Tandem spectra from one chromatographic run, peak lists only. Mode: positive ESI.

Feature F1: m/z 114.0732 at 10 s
55.9348  107; 72.9373  65; 73.0470  174; 90.9476  49; 91.0573  999; 92.0567  23; 93.0365  31; 114.0732  27

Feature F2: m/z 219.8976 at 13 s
84.9597  180; 90.9766  999; 102.0197  42; 196.9692  70; 197.9137  44; 201.9355  41

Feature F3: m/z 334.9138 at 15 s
90.9765  999; 197.9204  264; 198.9572  125; 200.7617  52; 291.9184  54

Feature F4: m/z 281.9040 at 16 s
59.9308  42; 80.0290  44; 90.9767  999; 186.9601  53; 214.0078  56; 226.8939  97; 257.8760  83; 263.9002  196

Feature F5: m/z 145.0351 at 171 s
56.9653  42; 84.9598  914; 97.0076  103; 102.9702  342; 116.9719  49; 118.9676  76; 120.9808  247; 121.9661  165; 122.0192  999; 138.9912  46

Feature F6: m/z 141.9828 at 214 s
72.9373  375; 79.0180  999; 88.0231  997; 90.9476  294; 108.9581  134; 113.9636  832; 116.9722  146; 118.9676  513; 120.0235  369; 131.9741  507

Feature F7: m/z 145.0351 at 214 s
62.9294  45; 84.9597  647; 97.0076  90; 102.9702  221; 116.9721  33; 118.9674  45; 120.9807  161; 121.9661  251; 122.0191  999; 145.0356  28

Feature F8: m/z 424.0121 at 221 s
213.1135  471; 297.0418  517; 298.0518  532; 302.0451  999; 313.0376  606; 314.0453  920; 316.0233  556; 337.0060  442; 341.0335  633; 359.0444  435

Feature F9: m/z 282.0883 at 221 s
92.0493  132; 108.0443  333; 124.0868  713; 125.0905  144; 158.0067  470; 205.0468  114; 206.0389  999; 207.0425  137; 213.1133  82; 282.0893  245

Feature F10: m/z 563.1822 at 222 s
129.0868  94; 130.0951  193; 147.0977  29; 210.0518  149; 228.0623  64; 284.0974  48; 285.0985  999; 286.1014  87; 303.1090  389; 304.1109  30

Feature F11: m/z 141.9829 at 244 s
56.9652  114; 70.0128  93; 72.9374  145; 79.0180  932; 88.0232  999; 90.9478  128; 113.9637  302; 118.9675  329; 120.0236  152; 131.9743  224

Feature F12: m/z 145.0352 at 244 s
62.9294  65; 84.9598  522; 90.0197  37; 97.0076  93; 102.9703  179; 109.1012  49; 118.9674  49; 120.9809  137; 121.9661  375; 122.0192  999

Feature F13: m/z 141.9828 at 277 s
56.9652  121; 70.0127  85; 72.9373  97; 79.0180  993; 88.0231  999; 97.0284  92; 113.9636  194; 118.9674  246; 120.0235  83; 131.9742  118

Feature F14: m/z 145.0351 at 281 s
62.9294  116; 84.9597  471; 90.0196  50; 97.0075  84; 102.9702  141; 103.9555  37; 118.9674  47; 120.9808  126; 121.9660  557; 122.0191  999

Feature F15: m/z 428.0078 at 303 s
214.0849  317; 245.1029  222; 261.0196  75; 305.0322  999; 306.0347  39; 318.0414  86; 332.0197  209; 334.0362  117; 346.0364  281; 350.0311  71

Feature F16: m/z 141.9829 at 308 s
56.9653  119; 70.0128  85; 72.9373  76; 79.0180  999; 88.0232  994; 97.0284  76; 113.9637  135; 116.9720  62; 118.9674  232; 131.9742  91

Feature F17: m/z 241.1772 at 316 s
113.9639  143; 131.9737  37; 141.9586  150; 146.9612  37; 159.9694  349; 177.9555  37; 185.9839  33; 199.9635  24; 208.8827  24; 241.1773  999

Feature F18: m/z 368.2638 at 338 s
84.0140  56; 90.9770  84; 94.9223  58; 101.0596  999; 276.8621  100; 278.8173  297; 345.8247  88; 349.9735  81

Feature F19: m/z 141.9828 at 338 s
56.9652  116; 70.0128  97; 72.9373  65; 79.0180  995; 88.0231  999; 97.0284  76; 113.9636  121; 116.9718  46; 118.9673  196; 131.9741  85

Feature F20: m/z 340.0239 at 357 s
55.9348  159; 90.9480  69; 105.0335  443; 181.9660  230; 193.9652  70; 199.9764  185; 211.9768  77; 221.9610  999; 239.9715  823; 266.9579  243

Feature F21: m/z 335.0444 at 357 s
55.9348  75; 105.0334  179; 165.9712  56; 181.9663  52; 183.9818  132; 193.9661  494; 211.9767  999; 212.9796  50; 250.0288  72; 268.0384  126

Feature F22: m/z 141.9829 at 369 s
56.9652  113; 70.0127  83; 72.9373  78; 79.0180  982; 88.0231  999; 90.9476  55; 97.0284  80; 113.9636  180; 118.9673  191; 131.9742  112

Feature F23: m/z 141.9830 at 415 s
56.9652  116; 70.0128  92; 72.9372  26; 79.0180  999; 88.0231  990; 97.0284  68; 113.9636  53; 116.9719  31; 118.9673  139; 131.9741  35

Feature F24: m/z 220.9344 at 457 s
51.9350  40; 90.9766  999; 153.9807  47

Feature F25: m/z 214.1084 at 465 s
88.0755  270; 104.8792  49; 132.9292  60; 149.9404  125; 160.9772  57; 167.9697  61; 173.0824  109; 214.1091  999

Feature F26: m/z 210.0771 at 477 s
72.0446  999; 84.9597  359; 96.9949  244; 117.9593  208; 120.0475  318; 173.0740  371; 191.0838  226; 192.0685  727; 194.0640  422; 210.0779  425

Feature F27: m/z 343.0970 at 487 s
105.0334  348; 163.0755  462; 197.0124  34; 253.0734  246; 271.0847  156; 279.0524  57; 297.0641  367; 301.1402  999; 302.1430  439; 315.0760  32

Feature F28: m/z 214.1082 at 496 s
57.9866  55; 63.9213  54; 65.9820  60; 87.9162  62; 88.0758  345; 107.1200  67; 146.9615  64; 149.9403  167; 214.1093  999

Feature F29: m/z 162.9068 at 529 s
105.0333  552; 113.9636  166; 121.0760  144; 122.0710  999; 123.0790  486; 131.9740  134; 136.0865  189; 140.0818  138; 146.0711  107

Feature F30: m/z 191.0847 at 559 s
71.0606  201; 96.9952  105; 105.9623  44; 121.9655  34; 123.9636  43; 123.9719  32; 148.0860  37; 149.0812  48; 150.1019  46; 191.0836  999

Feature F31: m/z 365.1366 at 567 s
56.9169  58; 58.8910  59; 80.9480  130; 90.9765  173; 107.9355  69; 160.8661  71; 184.8895  259; 365.1361  999

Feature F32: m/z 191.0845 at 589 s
71.0606  195; 96.9951  111; 109.0754  30; 123.9721  32; 148.0872  44; 149.0699  25; 149.0817  66; 150.0767  23; 150.1019  34; 191.0838  999

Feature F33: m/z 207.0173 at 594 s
83.0605  71; 84.9598  104; 115.9640  999; 124.0867  113; 133.9746  520; 148.0861  130; 156.9905  82; 165.1135  369; 166.0975  99; 184.0014  171

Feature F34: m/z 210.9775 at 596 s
72.0446  583; 90.9765  999; 122.0435  125; 140.0536  134; 166.0694  73; 174.0759  55; 175.0695  152; 193.0677  52; 193.0804  66; 194.0643  763

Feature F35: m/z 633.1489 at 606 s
73.0471  31; 91.0573  179; 93.0542  31; 287.0045  30; 301.0597  81; 357.0675  77; 358.0669  44; 359.0653  89; 360.0663  30; 633.1496  999

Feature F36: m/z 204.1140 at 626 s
57.0778  156; 102.0528  239; 113.9638  285; 122.0711  460; 162.1025  488; 163.0861  360; 163.0977  999; 163.1096  270; 187.0988  866

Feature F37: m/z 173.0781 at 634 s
88.9509  26; 90.0279  22; 100.1121  154; 157.9468  30; 173.0787  999

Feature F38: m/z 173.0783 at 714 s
115.0491  67; 143.0769  79; 173.0786  999

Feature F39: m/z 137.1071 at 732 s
136.0866  124; 136.1120  165; 137.0712  123; 137.0809  24; 137.1072  999

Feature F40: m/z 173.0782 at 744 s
51.0587  49; 63.8826  42; 82.0448  58; 91.0683  52; 131.8781  51; 150.9750  71; 173.0785  999

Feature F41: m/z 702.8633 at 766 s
90.9766  515; 158.9640  578; 226.9515  999; 227.9545  21; 294.9380  50; 362.9261  154; 430.9135  43

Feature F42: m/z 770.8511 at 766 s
90.9766  459; 158.9641  526; 226.9515  999; 227.9546  23; 294.9378  41; 362.9263  193; 430.9135  86

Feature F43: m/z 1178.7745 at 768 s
86.0965  37; 90.9767  258; 146.9815  91; 158.9641  351; 226.9515  999; 294.9392  35; 362.9255  259; 430.9143  172; 498.8998  34; 1083.9285  34

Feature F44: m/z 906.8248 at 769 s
86.0965  237; 90.9765  335; 146.9818  159; 158.9637  286; 226.9515  999; 362.9253  249; 430.9134  236; 654.6114  109; 655.6218  203; 838.6811  120

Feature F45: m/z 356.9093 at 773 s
90.9766  999; 220.9347  622; 248.9007  69; 266.9110  79; 287.8844  141; 288.9218  233; 293.8969  66; 309.9002  90; 310.8995  29; 311.9048  27

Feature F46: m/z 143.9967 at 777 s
56.9652  133; 62.9294  40; 70.0127  115; 79.0180  999; 81.0143  24; 84.9597  75; 88.0231  603; 102.9701  25; 121.9660  223

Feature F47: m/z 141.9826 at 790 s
56.9652  103; 70.0127  98; 72.9373  121; 79.0180  999; 88.0231  955; 90.9476  109; 97.0284  79; 113.9636  273; 120.0235  109; 131.9742  173

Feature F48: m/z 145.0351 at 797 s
62.9294  59; 81.0144  28; 84.9597  522; 90.0197  30; 97.0076  99; 102.9702  174; 118.9673  31; 120.9807  140; 121.9660  328; 122.0191  999

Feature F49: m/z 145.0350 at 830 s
56.9652  44; 84.9597  999; 97.0075  74; 102.9702  370; 116.9721  50; 118.9673  65; 120.9807  280; 121.9660  171; 122.0191  847; 138.9913  40

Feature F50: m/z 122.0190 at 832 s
56.9652  249; 70.0127  83; 79.0180  939; 84.9597  37; 88.0231  999; 97.0075  80; 97.0284  94; 122.0191  320

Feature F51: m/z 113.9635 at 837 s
55.9348  318; 71.0293  28; 72.9373  239; 73.0470  174; 88.9684  22; 90.9476  165; 91.0573  999; 93.0367  29; 108.9582  72; 113.9635  32

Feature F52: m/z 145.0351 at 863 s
56.9652  41; 84.9597  999; 97.0075  85; 102.9702  351; 116.9720  44; 118.9672  47; 120.9807  234; 121.9660  189; 122.0191  956; 138.9913  36

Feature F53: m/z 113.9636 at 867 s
55.9348  160; 72.9374  126; 73.0470  171; 79.0211  21; 90.9476  98; 91.0573  999; 93.0366  30; 108.9582  37

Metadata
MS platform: Q Exactive
Study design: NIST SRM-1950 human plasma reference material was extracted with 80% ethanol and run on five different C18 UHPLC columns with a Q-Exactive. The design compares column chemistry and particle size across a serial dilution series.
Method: Luna 1.6 um C18 PS
Run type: blank
Project: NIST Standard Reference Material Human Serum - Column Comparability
